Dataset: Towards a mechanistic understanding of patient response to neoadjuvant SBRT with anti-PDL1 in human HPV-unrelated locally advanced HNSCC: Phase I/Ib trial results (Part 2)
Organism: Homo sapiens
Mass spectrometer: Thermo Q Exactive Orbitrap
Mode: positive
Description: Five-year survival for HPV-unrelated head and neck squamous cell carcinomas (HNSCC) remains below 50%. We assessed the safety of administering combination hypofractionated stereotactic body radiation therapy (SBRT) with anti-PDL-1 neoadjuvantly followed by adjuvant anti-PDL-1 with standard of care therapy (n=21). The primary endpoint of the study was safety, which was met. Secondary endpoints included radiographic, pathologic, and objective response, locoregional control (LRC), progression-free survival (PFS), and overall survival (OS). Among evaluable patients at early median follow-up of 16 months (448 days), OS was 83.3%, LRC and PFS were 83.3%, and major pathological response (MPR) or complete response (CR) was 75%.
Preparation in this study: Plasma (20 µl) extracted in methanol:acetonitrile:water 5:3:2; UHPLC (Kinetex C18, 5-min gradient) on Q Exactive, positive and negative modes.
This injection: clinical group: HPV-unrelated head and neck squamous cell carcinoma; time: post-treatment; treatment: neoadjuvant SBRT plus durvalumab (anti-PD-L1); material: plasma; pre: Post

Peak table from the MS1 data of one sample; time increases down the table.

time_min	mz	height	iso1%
4.11	120.025	2.3e5	-
4.11	204.024	1.9e5	-
4.11	189.997	1.5e5	-
4.11	303.883	1.5e5	-
4.11	217.998	1.1e5	-
4.11	137.964	9.5e4	-
4.11	164.006	7.5e4	-
4.11	187.959	7.1e4	-
4.11	335.909	5.9e4	-
4.11	181.033	5.6e4	-
4.11	78.999	4.9e4	-
4.11	170.469	4.4e4	-
4.12	138.991	1.3e5	-
4.12	315.929	5.6e4	-
4.12	210.024	4.0e5	-
4.12	162.002	1.7e5	-
4.12	306.891	1.5e5	-
4.12	236.938	1.1e5	-
4.12	121.971	9.0e4	-
4.12	191.956	8.9e4	-
4.12	108.523	5.1e4	-
4.12	115.095	5.0e4	-
4.13	117.028	1.5e5	-
4.13	163.998	1.3e5	-
4.13	332.916	8.4e4	-
4.13	278.897	7.9e4	-
4.13	105.520	6.4e4	-
4.13	240.987	6.0e4	-
4.13	117.934	5.7e4	-
4.13	180.964	5.7e4	-
4.14	164.001	8.4e4	-
4.14	183.029	4.2e4	-
4.14	84.057	2.8e5	-
4.14	68.993	2.7e5	-
4.14	149.966	9.3e4	-
4.14	88.503	5.0e4	-
4.15	141.951	5.0e4	-
4.15	190.050	4.7e4	-
4.15	203.971	4.2e4	-
4.16	189.959	2.9e5	-
4.16	214.003	1.8e5	-
4.16	297.860	1.3e5	-
4.16	230.982	1.1e5	-
4.16	191.996	6.0e4	-
4.16	298.942	5.9e4	-
4.16	176.927	5.9e4	-
4.16	354.284	5.8e4	-
4.16	184.485	5.1e4	-
4.16	117.024	4.7e4	-
4.16	205.008	4.6e4	-
4.16	224.039	4.0e4	-
4.16	223.015	3.5e4	-
4.16	68.993	3.0e5	-
4.16	203.994	9.7e4	-
4.16	209.946	5.8e4	-
4.16	299.858	5.3e4	-
4.16	293.854	5.3e4	-
4.16	326.920	4.7e4	-
4.16	313.854	4.7e4	-
4.16	227.015	4.3e4	-
4.16	285.868	4.2e4	-
4.17	172.018	3.6e4	-
4.17	322.949	5.3e4	-
4.17	312.854	4.8e4	-
4.18	192.990	1.2e5	-
4.18	329.006	4.0e4	-
4.18	210.009	3.8e4	-
4.18	172.996	8.6e4	-
4.18	113.518	6.3e4	-
4.18	181.033	4.9e4	-
4.19	84.057	2.1e5	-
4.19	271.894	3.5e4	-
4.19	279.894	9.3e4	-
4.19	328.983	4.2e4	-
4.21	112.988	5.0e4	-
4.21	187.960	4.7e4	-
4.21	284.910	4.4e4	-
4.21	128.971	4.3e4	-
4.21	325.881	4.1e4	-
4.21	292.887	3.8e4	-
4.21	199.180	3.6e4	-
4.22	251.928	3.6e4	-
4.22	153.033	3.9e4	-
4.22	101.011	3.8e4	-
4.22	191.962	3.6e4	-
4.23	162.984	5.9e4	-
4.23	332.911	4.4e4	-
4.23	187.931	3.9e4	-
4.23	116.107	3.8e4	-
4.23	238.003	3.7e4	-
4.23	122.060	3.4e4	-
4.24	172.996	5.6e4	-
4.24	209.003	4.3e4	-
4.24	193.930	3.4e4	-
4.24	120.026	5.6e4	-
4.24	96.515	4.3e4	-
4.26	101.011	4.3e4	-
4.26	331.006	3.7e4	-
4.26	109.101	3.8e4	-
4.27	100.014	1.2e5	-
4.28	237.954	7.6e4	-
4.28	101.011	4.1e4	-
4.28	238.927	3.7e4	-
4.30	317.900	4.0e4	-
4.30	118.065	3.8e4	-
4.31	92.503	2.7e4	-
4.31	105.520	4.2e4	-
4.31	86.084	4.1e4	-
4.32	94.065	3.3e4	-
4.32	199.169	2.9e4	-
4.33	101.012	5.3e4	-
4.34	290.912	3.3e4	-
4.34	123.080	3.0e4	-
4.34	112.076	2.8e4	-
4.35	112.520	1.7e5	-
4.35	157.994	9.0e4	-
4.35	187.931	3.6e4	-
4.35	269.902	3.4e4	-
4.36	132.102	2.9e4	-
4.37	118.065	2.5e4	-
4.38	167.963	4.0e4	-
4.38	101.010	5.3e4	-
4.38	228.232	3.0e4	-
4.39	127.087	2.4e4	-
4.40	90.008	4.3e4	-
4.40	136.925	3.1e4	-
4.41	110.522	3.9e5	-
4.41	132.035	8.8e4	-
4.41	117.102	3.8e4	-
4.41	94.065	3.2e4	-
4.41	234.133	2.9e4	-
4.41	164.001	2.7e4	-
4.41	177.956	2.7e4	-
4.41	123.117	2.7e4	-
4.41	207.985	2.5e4	-
4.41	354.285	3.3e4	-
4.41	94.545	3.1e4	-
4.43	129.979	3.5e4	-
4.43	117.028	3.4e4	-
4.44	190.050	2.8e4	-
4.44	185.154	2.5e4	-
4.45	220.051	3.1e4	-
4.45	143.107	2.7e4	-
4.45	181.033	2.4e4	-
4.45	72.044	2.4e4	-
4.46	209.154	2.3e4	-
4.47	204.989	2.7e4	-
4.47	99.092	2.4e4	-
4.49	142.123	2.9e4	-
4.49	234.133	2.6e4	-
4.50	133.530	2.2e4	-
4.50	183.985	2.9e4	-
4.50	159.006	2.7e4	-
4.50	75.935	2.5e4	-
4.52	344.013	2.5e4	-
4.52	129.054	2.4e4	-
4.52	124.039	2.4e4	-
4.52	241.216	2.4e4	-
4.52	159.084	2.2e4	-
4.52	139.039	2.1e4	-
4.53	130.533	4.4e4	-
4.54	187.931	3.1e4	-
4.55	88.004	2.8e4	-
4.55	133.530	2.7e4	-
4.55	173.956	2.4e4	-
4.55	115.039	2.2e4	-
4.55	110.522	1.5e5	-
4.55	101.012	6.3e4	-
4.55	112.076	2.6e4	-
4.55	213.185	2.1e4	-
4.56	132.035	6.6e4	-
4.56	252.943	2.6e4	-
4.56	202.996	2.6e4	-
4.57	129.054	3.2e4	-
4.57	209.154	2.3e4	-
4.58	99.014	1.4e5	-
4.59	120.965	2.6e4	-
4.59	129.091	2.6e4	-
4.59	127.087	2.5e4	-
4.59	241.216	2.4e4	-
4.59	197.117	2.1e4	-
4.60	153.033	2.8e4	-
4.60	195.138	2.7e4	-
4.60	147.076	3.5e4	-
4.60	114.066	3.3e4	-
4.60	194.118	2.9e4	-
4.60	351.012	2.8e4	-
4.60	172.985	2.3e4	-
4.61	228.232	3.0e4	-
4.61	138.055	3.0e4	-
4.61	110.009	2.9e4	-
4.61	139.039	2.5e4	-
4.61	79.997	2.4e4	-
4.63	69.994	2.8e4	-
4.63	115.039	2.7e4	-
4.63	129.054	2.5e4	-
4.63	195.088	2.4e4	-
4.63	109.022	6.8e4	-
4.63	252.943	3.2e4	-
4.63	148.933	3.0e4	-
4.63	125.961	3.0e4	-
4.63	166.981	2.4e4	-
4.63	371.019	2.4e4	-
4.64	110.522	1.2e5	-
4.64	84.960	2.4e4	-
4.64	119.014	2.2e4	-
4.65	311.895	2.7e4	-
4.66	107.019	3.5e4	-
4.66	128.971	2.8e4	-
4.67	240.987	2.5e4	-
4.68	145.960	3.4e4	-
4.68	105.520	3.2e4	-
4.68	202.996	2.5e4	-
4.68	217.959	2.5e4	-
4.69	142.123	2.9e4	-
4.69	337.014	2.9e4	-
4.69	111.044	2.6e4	-
4.69	159.084	2.6e4	-
4.69	209.153	2.6e4	-
4.69	159.945	2.0e4	-
4.70	189.997	3.0e4	-
4.70	159.006	3.0e4	-
4.70	163.940	2.9e4	-
4.70	243.986	2.7e4	-
4.70	116.082	2.4e4	-
4.70	234.957	2.4e4	-
4.71	160.984	3.6e4	-
4.71	129.054	3.3e4	-
4.71	129.018	3.0e4	-
4.71	189.980	2.7e4	-
4.71	351.012	2.7e4	-
4.71	147.029	2.5e4	-
4.71	137.079	2.2e4	-
4.71	97.065	2.8e4	-
4.72	187.931	2.6e4	-
4.73	101.096	3.1e4	-
4.73	85.028	3.0e4	-
4.73	227.200	2.9e4	-
4.73	247.943	2.4e4	-
4.73	193.999	2.3e4	-
4.73	88.004	3.0e4	-
4.73	136.022	2.5e4	-
4.74	105.520	2.4e4	-
4.74	109.022	8.3e4	-
4.75	151.075	2.9e4	-
4.75	139.039	2.6e4	-
4.76	129.054	2.6e4	-
4.76	70.492	2.5e4	-
4.76	243.986	2.1e4	-
4.77	113.096	2.2e4	-
4.78	173.984	2.5e4	-
4.78	189.997	2.1e4	-
4.78	205.045	2.0e4	-
4.79	332.917	2.9e4	-
4.79	267.901	2.7e4	-
4.79	159.084	2.7e4	-
4.79	148.933	2.6e4	-
4.79	252.943	2.5e4	-
4.79	111.044	2.5e4	-
4.79	182.948	2.4e4	-
4.80	285.909	2.9e4	-
4.80	180.951	2.7e4	-
4.81	128.971	2.4e4	-
4.81	160.985	4.3e4	-
4.81	163.970	3.1e4	-
4.81	189.980	2.9e4	-
4.81	124.097	2.8e4	-
4.81	195.138	2.7e4	-
4.81	223.096	2.6e4	-
4.81	147.029	2.5e4	-
4.81	139.018	2.3e4	-
4.82	110.009	2.4e4	-
4.82	129.054	2.2e4	-
4.83	164.995	2.3e4	-
4.84	70.492	2.4e4	-
4.86	84.960	2.7e4	-
4.86	351.012	2.6e4	-
4.86	135.117	2.4e4	-
4.86	150.014	2.3e4	-
4.86	120.965	2.6e4	-
4.88	112.520	7.8e4	-
4.88	157.994	3.3e4	-
4.88	187.931	3.0e4	-
4.88	94.065	2.7e4	-
4.88	153.033	2.7e4	-
4.88	129.018	2.6e4	-
4.88	325.220	2.5e4	-
4.88	197.117	2.5e4	-
4.88	103.956	2.5e4	-
4.88	125.530	2.5e4	-
4.88	202.996	2.4e4	-
4.88	111.080	2.3e4	-
4.88	126.055	2.7e4	-
4.88	118.943	2.1e4	-
4.89	151.075	2.7e4	-
4.89	159.102	2.3e4	-
4.89	110.060	2.0e4	-
4.90	213.185	2.6e4	-
4.91	132.035	3.2e4	-
4.93	243.985	2.4e4	-
4.93	241.216	2.2e4	-
4.93	88.004	2.9e4	-
4.95	112.520	7.5e4	-
4.95	123.964	2.5e4	-
4.95	102.066	3.0e4	-
4.95	209.153	2.4e4	-
4.96	367.991	1.9e4	-
4.96	195.138	2.1e4	-
